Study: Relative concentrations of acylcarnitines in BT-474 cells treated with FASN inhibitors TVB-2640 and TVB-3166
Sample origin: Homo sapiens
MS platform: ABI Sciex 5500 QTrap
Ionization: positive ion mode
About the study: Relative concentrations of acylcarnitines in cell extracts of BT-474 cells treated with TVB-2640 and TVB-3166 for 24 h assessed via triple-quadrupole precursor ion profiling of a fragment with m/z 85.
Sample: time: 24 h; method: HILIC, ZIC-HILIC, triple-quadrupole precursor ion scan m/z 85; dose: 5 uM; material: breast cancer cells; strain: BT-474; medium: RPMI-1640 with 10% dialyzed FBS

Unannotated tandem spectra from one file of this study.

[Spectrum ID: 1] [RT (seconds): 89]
1) 260.00 = 1.00
2) 258.30 = 0.85
3) 230.25 = 0.77
4) 258.07 = 0.62
5) 258.60 = 0.62
6) 260.28 = 0.54
7) 290.10 = 0.46
8) 290.57 = 0.46
9) 328.28 = 0.46
10) 263.36 = 0.38
11) 290.36 = 0.38
12) 328.56 = 0.38
13) 331.30 = 0.38
14) 367.50 = 0.38
15) 400.14 = 0.38
16) 401.60 = 0.38
17) 197.34 = 0.31
18) 201.80 = 0.31
$$$$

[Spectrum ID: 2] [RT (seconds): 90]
1) 230.28 = 1.00
2) 229.87 = 0.91
3) 290.19 = 0.91
4) 258.13 = 0.64
5) 288.27 = 0.64
6) 290.43 = 0.64
7) 201.80 = 0.55
8) 226.15 = 0.55
9) 328.27 = 0.55
10) 341.50 = 0.55
11) 368.30 = 0.55
12) 398.10 = 0.55
13) 244.16 = 0.45
14) 266.37 = 0.45
15) 285.40 = 0.45
16) 288.47 = 0.45
17) 291.10 = 0.45
18) 310.40 = 0.45
$$$$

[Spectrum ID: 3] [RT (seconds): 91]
1) 258.33 = 1.00
2) 290.08 = 0.83
3) 190.00 = 0.75
4) 290.46 = 0.75
5) 230.04 = 0.67
6) 258.04 = 0.67
7) 400.20 = 0.58
8) 404.10 = 0.50
9) 196.90 = 0.42
10) 203.73 = 0.42
11) 218.40 = 0.42
12) 222.00 = 0.42
13) 230.43 = 0.42
14) 231.10 = 0.42
15) 244.26 = 0.42
16) 262.15 = 0.42
17) 271.90 = 0.42
18) 288.09 = 0.42
$$$$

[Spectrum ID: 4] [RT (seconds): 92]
1) 230.00 = 1.00
2) 290.25 = 0.73
3) 290.45 = 0.73
4) 230.40 = 0.67
5) 288.23 = 0.67
6) 400.46 = 0.67
7) 230.20 = 0.60
8) 258.34 = 0.60
9) 311.30 = 0.60
10) 205.20 = 0.47
11) 236.10 = 0.47
12) 236.37 = 0.47
13) 266.33 = 0.47
14) 288.40 = 0.47
15) 299.40 = 0.47
16) 228.10 = 0.40
17) 258.15 = 0.40
18) 272.30 = 0.40
$$$$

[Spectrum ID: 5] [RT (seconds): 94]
1) 290.17 = 1.00
2) 290.40 = 0.71
3) 258.25 = 0.57
4) 249.10 = 0.52
5) 262.32 = 0.52
6) 230.13 = 0.48
7) 262.00 = 0.48
8) 289.94 = 0.48
9) 230.46 = 0.43
10) 328.40 = 0.43
11) 216.80 = 0.38
12) 262.60 = 0.38
13) 208.13 = 0.33
14) 328.16 = 0.33
15) 205.37 = 0.29
16) 216.20 = 0.29
17) 217.10 = 0.29
18) 260.40 = 0.29
$$$$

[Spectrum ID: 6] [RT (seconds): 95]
1) 262.30 = 1.00
2) 290.45 = 0.83
3) 290.20 = 0.72
4) 262.47 = 0.66
5) 262.11 = 0.55
6) 290.01 = 0.48
7) 230.27 = 0.38
8) 260.20 = 0.38
9) 261.94 = 0.34
10) 205.30 = 0.31
11) 328.24 = 0.28
12) 230.10 = 0.24
13) 258.00 = 0.24
14) 258.32 = 0.24
15) 328.39 = 0.24
16) 424.50 = 0.24
17) 217.30 = 0.21
18) 230.50 = 0.21
$$$$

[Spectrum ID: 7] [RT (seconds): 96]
1) 220.34 = 1.00
2) 220.02 = 0.88
3) 262.26 = 0.56
4) 290.16 = 0.56
5) 262.14 = 0.51
6) 290.36 = 0.39
7) 230.40 = 0.37
8) 262.59 = 0.24
9) 258.30 = 0.22
10) 261.95 = 0.22
11) 202.20 = 0.20
12) 246.17 = 0.20
13) 260.05 = 0.20
14) 205.14 = 0.17
15) 230.02 = 0.17
16) 263.25 = 0.17
17) 288.24 = 0.17
18) 204.87 = 0.15
$$$$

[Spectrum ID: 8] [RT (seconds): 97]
1) 220.02 = 1.00
2) 220.32 = 0.88
3) 246.16 = 0.11
4) 262.09 = 0.09
5) 262.46 = 0.09
6) 245.90 = 0.09
7) 202.10 = 0.08
8) 262.31 = 0.08
9) 221.11 = 0.07
10) 221.40 = 0.05
11) 290.06 = 0.05
12) 247.00 = 0.04
13) 260.01 = 0.04
14) 222.36 = 0.04
15) 244.26 = 0.04
16) 233.10 = 0.03
17) 288.40 = 0.03
$$$$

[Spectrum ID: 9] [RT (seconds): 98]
1) 220.22 = 1.00
2) 219.91 = 0.87
3) 246.39 = 0.18
4) 246.20 = 0.18
5) 245.97 = 0.16
6) 262.13 = 0.10
7) 244.20 = 0.07
8) 201.94 = 0.06
9) 221.21 = 0.06
10) 227.06 = 0.05
11) 202.16 = 0.05
12) 246.80 = 0.05
13) 202.44 = 0.04
14) 208.20 = 0.04
15) 188.40 = 0.04
16) 260.16 = 0.03
17) 260.42 = 0.03
18) 426.20 = 0.03
$$$$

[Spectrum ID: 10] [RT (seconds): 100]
1) 220.28 = 1.00
2) 219.96 = 0.89
3) 245.98 = 0.28
4) 246.19 = 0.26
5) 246.40 = 0.22
6) 244.40 = 0.08
7) 232.01 = 0.07
8) 243.92 = 0.07
9) 244.14 = 0.07
10) 276.10 = 0.07
11) 262.15 = 0.06
12) 221.00 = 0.05
13) 221.30 = 0.05
14) 227.30 = 0.05
15) 247.11 = 0.05
16) 202.07 = 0.04
17) 202.45 = 0.04
18) 207.90 = 0.04
$$$$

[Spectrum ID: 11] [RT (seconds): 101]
1) 220.02 = 1.00
2) 220.29 = 0.86
3) 246.15 = 0.55
4) 244.24 = 0.14
5) 202.10 = 0.10
6) 243.89 = 0.10
7) 231.96 = 0.09
8) 247.00 = 0.09
9) 247.40 = 0.09
10) 262.17 = 0.09
11) 290.20 = 0.09
12) 201.93 = 0.08
13) 227.20 = 0.08
14) 230.10 = 0.08
15) 221.10 = 0.07
16) 221.30 = 0.07
17) 294.23 = 0.07
18) 222.13 = 0.05
$$$$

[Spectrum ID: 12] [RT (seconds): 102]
1) 220.01 = 1.00
2) 220.30 = 0.84
3) 246.36 = 0.73
4) 246.00 = 0.59
5) 246.19 = 0.57
6) 232.06 = 0.17
7) 386.20 = 0.17
8) 244.04 = 0.14
9) 244.32 = 0.14
10) 202.00 = 0.13
11) 231.80 = 0.13
12) 245.16 = 0.11
13) 247.00 = 0.11
14) 276.10 = 0.11
15) 221.25 = 0.10
16) 232.37 = 0.10
17) 260.23 = 0.10
18) 262.00 = 0.10
$$$$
